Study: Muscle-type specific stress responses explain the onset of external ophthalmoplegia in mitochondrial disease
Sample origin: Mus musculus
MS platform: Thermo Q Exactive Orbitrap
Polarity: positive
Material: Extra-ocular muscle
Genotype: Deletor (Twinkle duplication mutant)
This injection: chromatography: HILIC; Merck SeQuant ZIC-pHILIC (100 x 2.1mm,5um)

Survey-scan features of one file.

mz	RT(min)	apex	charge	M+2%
148.097	19.32	3.2e5	-	-
112.087	19.34	1.8e6	-	-
137.071	19.34	6.7e5	-	-
61.040	19.38	6.2e5	-	-
83.060	19.38	6.0e5	-	-
132.077	19.40	3.5e5	-	-
58.065	19.40	1.8e5	-	-
61.040	19.50	6.1e5	-	-
212.103	19.50	9.8e4	-	-
58.065	19.52	1.6e5	-	-
112.087	19.58	1.5e6	-	-
58.065	19.60	1.8e5	-	-
139.123	19.68	4.0e5	-	-
58.065	19.78	1.7e5	-	-
61.040	19.84	6.5e5	-	-
139.123	19.84	3.8e5	-	-
114.066	19.94	1.9e6	-	-
104.071	19.94	1.4e6	-	-
61.040	19.94	7.1e5	-	-
136.022	19.94	6.6e5	-	-
83.060	19.94	5.3e5	-	-
139.123	19.94	4.3e5	-	-
58.065	19.94	1.8e5	-	-
139.018	20.00	1.6e6	-	-
112.087	20.00	1.3e6	-	-
143.040	20.00	5.6e5	-	-
148.097	20.00	3.3e5	-	-
215.094	20.00	1.1e5	-	-
212.106	20.00	9.9e4	-	-
112.087	20.05	1.1e6	-	-
59.061	20.05	7.4e5	-	-
114.066	20.09	1.6e6	-	-
104.071	20.09	1.2e6	-	-
83.060	20.11	4.7e5	-	-
214.090	20.21	1.2e6	-	-
136.022	20.21	6.0e5	-	-
139.123	20.21	4.5e5	-	-
257.153	20.21	3.3e5	-	-
197.017	20.21	1.6e5	-	-
231.116	20.21	1.3e5	-	-
196.080	20.21	1.0e5	-	-
198.001	20.23	1.6e5	-	-
212.085	20.23	1.1e5	-	-
212.106	20.29	1.0e5	-	-
141.051	20.39	2.0e5	-	-
139.018	20.41	1.5e6	-	-
166.046	20.41	1.9e5	-	-
60.056	20.41	1.3e5	-	-
140.997	20.41	9.3e4	-	-
182.024	20.45	2.4e5	-	-
58.065	20.45	1.7e5	-	-
212.104	20.45	9.0e4	-	-
104.071	20.47	1.2e6	-	-
139.123	20.47	4.8e5	-	-
217.008	20.47	1.1e5	-	-
132.077	20.55	4.7e5	-	-
118.082	20.59	9.9e4	-	-
114.066	20.61	1.6e6	-	-
136.022	20.61	5.0e5	-	-
90.055	20.61	4.2e5	-	-
195.088	20.61	1.9e5	-	-
83.060	20.65	4.1e5	-	-
143.040	20.67	5.8e5	-	-
58.065	20.67	1.7e5	-	-
119.040	20.69	3.9e5	-	-
118.082	20.69	1.0e5	-	-
212.085	20.69	9.9e4	-	-
74.094	20.69	9.5e4	-	-
148.097	20.75	3.2e5	-	-
136.022	20.77	5.4e5	-	-
284.197	20.77	4.8e5	-	-
214.099	20.77	1.3e5	-	-
212.106	20.77	1.0e5	-	-
61.040	20.79	6.8e5	-	-
123.055	20.85	6.1e5	-	-
137.081	20.85	1.6e5	-	-
97.991	20.87	7.4e5	1	-
58.065	20.87	1.7e5	-	-
83.060	20.93	4.1e5	-	-
139.018	20.95	1.5e6	-	-
212.986	20.97	1.6e5	-	-
61.040	20.99	6.1e5	-	-
83.060	20.99	4.9e5	-	-
136.022	20.99	4.6e5	-	-
104.071	21.01	1.3e6	-	-
171.959	21.01	1.3e5	-	-
197.009	21.09	2.3e5	-	-
123.055	21.11	6.2e5	-	-
83.060	21.13	7.2e5	-	-
139.123	21.19	5.7e5	-	-
144.928	21.19	4.5e5	-	-
64.016	21.19	2.3e5	-	-
134.081	21.19	2.2e5	-	-
58.065	21.19	2.0e5	-	-
137.984	21.19	1.1e5	-	-
78.956	21.19	1.1e5	-	-
374.063	21.27	3.0e5	1	33
252.997	21.27	1.6e5	-	-
98.984	21.27	1.5e5	-	-
428.276	21.27	9.2e4	-	-
331.002	21.29	7.8e5	1	11
372.066	21.29	3.1e5	-	-
346.032	21.29	2.7e5	-	-
251.000	21.29	2.7e5	-	-
284.961	21.29	1.0e5	-	-
286.958	21.29	9.2e4	-	-
245.175	21.29	9.1e4	-	-
344.035	21.31	2.5e5	-	-
174.992	21.31	1.0e5	-	-
288.253	21.33	2.2e5	-	-
436.342	21.33	1.9e5	-	-
111.092	21.33	1.7e5	-	-
392.288	21.33	1.0e5	-	-
416.373	21.33	1.0e5	-	-
149.023	21.35	6.2e5	1	-
279.159	21.35	3.9e5	-	-
177.055	21.35	1.9e5	-	-
223.097	21.35	1.5e5	-	-
199.169	21.35	1.3e5	-	-
163.075	21.35	1.2e5	-	-
419.315	21.37	5.4e5	1	7
464.374	21.37	2.2e5	1	-
391.284	21.39	4.0e5	-	-
516.426	21.39	1.5e5	1	-
544.457	21.42	1.3e5	1	-
680.480	21.42	1.2e5	1	-
338.342	21.44	1.0e6	1	3
256.263	21.44	1.7e5	-	-
172.170	21.44	1.3e5	-	-
327.078	21.44	1.2e5	1	-
383.399	21.44	1.1e5	-	-
113.107	21.48	2.8e5	-	-
228.232	21.48	2.5e5	-	-
226.123	21.48	2.0e5	-	-
214.126	21.48	1.3e5	-	-
200.201	21.48	1.3e5	-	-
184.181	21.48	1.3e5	-	-
220.170	21.48	1.2e5	-	-
210.197	21.48	1.1e5	-	-
156.138	21.48	1.0e5	-	-
188.958	21.48	1.0e5	-	-
190.957	21.48	9.1e4	-	-
366.373	21.50	1.5e5	1	-
163.123	21.50	1.1e5	-	-
83.060	21.52	2.0e6	-	-
122.096	21.52	1.3e5	-	-
548.504	21.54	1.1e5	1	-
404.187	21.58	2.3e5	1	-
198.185	21.62	7.5e5	1	-
104.071	21.66	1.4e6	-	-
158.096	21.68	6.7e5	1	-
222.103	21.68	3.0e5	1	-
213.102	21.78	1.2e5	-	-
160.112	21.78	1.1e5	-	-
82.053	21.80	9.1e5	-	-
233.111	21.84	3.0e5	1	-
104.071	21.94	1.5e6	-	-
202.180	21.94	1.1e6	1	-
198.128	21.94	2.6e5	-	-
139.988	21.94	1.3e5	-	-
193.002	21.94	1.1e5	-	-
82.053	22.04	1.1e6	-	-
300.992	22.08	2.0e5	1	16
104.071	22.12	1.5e6	-	-
288.150	22.14	1.2e5	1	-
82.053	22.32	1.4e6	-	-
82.053	22.56	1.6e6	-	-
104.071	22.56	1.4e6	-	-
81.045	22.56	6.0e5	-	-
212.091	22.80	9.3e4	-	-
82.053	22.93	1.5e6	-	-
114.066	23.09	2.0e6	-	-
104.071	23.09	1.4e6	-	-
82.053	23.21	1.5e6	-	-
104.071	23.41	1.4e6	-	-
132.077	23.89	3.1e5	-	-
